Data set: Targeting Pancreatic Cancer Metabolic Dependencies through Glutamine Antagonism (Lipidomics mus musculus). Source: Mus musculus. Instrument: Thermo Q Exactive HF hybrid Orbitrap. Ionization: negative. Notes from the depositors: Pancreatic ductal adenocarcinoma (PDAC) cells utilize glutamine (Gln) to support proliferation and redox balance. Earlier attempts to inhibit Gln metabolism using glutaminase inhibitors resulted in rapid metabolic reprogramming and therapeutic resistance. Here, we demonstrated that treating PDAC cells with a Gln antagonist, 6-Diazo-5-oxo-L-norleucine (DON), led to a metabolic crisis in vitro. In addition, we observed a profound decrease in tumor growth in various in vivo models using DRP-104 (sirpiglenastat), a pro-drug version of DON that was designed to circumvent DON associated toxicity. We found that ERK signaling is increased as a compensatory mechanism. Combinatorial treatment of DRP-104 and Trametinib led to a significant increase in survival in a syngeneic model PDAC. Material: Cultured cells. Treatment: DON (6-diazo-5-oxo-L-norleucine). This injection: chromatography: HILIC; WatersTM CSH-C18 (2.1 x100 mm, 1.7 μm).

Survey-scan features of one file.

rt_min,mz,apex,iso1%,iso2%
10.97,499.3791,9.6e4,41,7
10.97,1049.5565,6.7e4,63,16
10.99,861.5503,1.8e6,50,14
11.01,814.5611,7.9e4,50,16
11.03,760.5139,4.3e5,42,11
11.03,835.5349,8.4e4,49,14
11.07,911.5665,1.6e5,60,16
11.27,786.5299,2.4e5,50,-
11.27,810.5303,1.3e5,47,14
11.38,861.5502,3.1e5,-,-
11.38,836.5448,1.0e5,49,19
11.40,761.5815,4.7e6,46,12
11.40,747.5191,3.0e5,44,-
11.40,687.5446,1.3e5,40,8
11.42,747.5662,5.8e5,46,11
11.42,843.5846,3.4e5,49,12
11.42,829.5690,3.0e5,41,12
11.42,764.5564,1.7e5,37,11
11.42,737.5375,1.6e5,47,25
11.42,911.5722,1.3e5,47,15
11.42,925.5881,8.9e4,57,14
11.42,799.5273,7.7e4,42,9
11.42,819.5404,7.3e4,50,29
11.42,887.5659,7.1e4,-,-
11.49,491.3593,1.2e5,28,7
11.53,862.5537,1.6e5,-,-
11.55,505.3751,4.6e5,30,6
11.55,365.3423,4.1e5,26,3
11.55,377.2727,2.4e5,19,5
11.55,463.3282,2.0e5,23,9
11.55,773.5346,1.2e5,48,-
11.55,433.3354,8.9e4,26,4
11.57,750.5299,1.2e5,46,9
11.57,846.5482,8.7e4,51,13
11.57,367.2438,8.3e4,16,33
11.57,740.5013,7.9e4,37,24
11.59,764.5453,6.3e5,45,12
11.66,873.5508,1.7e5,51,14
11.77,796.6544,1.7e5,45,12
11.88,748.5503,8.5e4,50,12
11.90,861.5502,1.0e5,46,18
11.92,824.5815,8.6e4,48,14
11.94,871.5710,7.6e4,-,-
11.96,790.5607,2.7e6,49,13
11.96,872.5629,2.0e5,50,14
11.96,793.5352,9.3e4,40,12
11.96,766.5165,8.7e4,41,35
11.96,940.5512,7.5e4,52,17
11.98,776.5453,3.7e5,43,12
11.98,858.5481,1.8e5,47,14
12.16,571.4693,2.3e5,36,8
12.16,544.4502,1.2e5,32,28
12.16,568.4948,6.7e4,42,8
12.18,887.5661,5.9e5,53,15
12.18,840.5765,2.7e5,52,16
12.18,849.5503,1.1e5,44,15
12.27,720.4978,1.3e5,46,9
12.33,816.5764,2.0e6,48,13
12.33,802.5608,2.5e5,51,12
12.33,898.5794,1.4e5,54,15
12.33,884.5638,1.2e5,56,15
12.35,786.5296,1.3e5,42,-
12.40,861.5503,1.0e5,52,16
12.42,788.5234,7.9e4,52,-
12.50,866.5922,2.1e5,52,15
12.53,790.5611,6.1e5,-,-
12.53,776.5456,8.0e4,47,-
12.55,847.5712,1.1e5,69,-
12.55,774.5296,8.8e4,43,-
12.59,871.5711,1.8e5,52,15
12.64,763.5976,1.1e6,46,12
12.64,749.5820,1.4e5,46,12
12.64,580.4948,1.0e5,38,8
12.64,845.6007,9.2e4,45,14
12.64,831.5853,7.3e4,46,15
12.66,597.4851,6.7e5,38,7
12.66,570.4660,3.0e5,37,31
12.66,594.5107,1.8e5,38,9
12.68,673.4818,8.1e4,43,10
12.72,758.5797,2.2e5,48,12
12.72,761.5539,1.7e5,44,-
12.72,734.5352,1.6e5,48,28
12.76,746.5351,8.2e4,44,-
12.83,688.4929,7.0e4,42,9
12.85,722.5139,1.2e5,49,10
12.98,738.5088,1.9e5,43,11
12.98,699.4977,7.5e4,40,9
13.02,842.5922,2.8e5,52,16
13.05,748.5501,1.6e5,44,9
13.07,913.5818,1.0e5,59,16
13.07,597.4850,8.7e4,36,6
13.09,714.5082,5.1e5,41,12
13.11,887.5658,2.3e6,55,16
13.11,850.5971,2.3e5,54,16
13.11,969.5690,1.9e5,60,17
13.13,778.5608,1.0e5,49,17
13.13,790.5608,6.8e4,48,14
13.19,764.5241,5.2e5,49,12
13.19,846.5273,6.7e4,48,16
13.22,573.4849,1.9e5,32,7
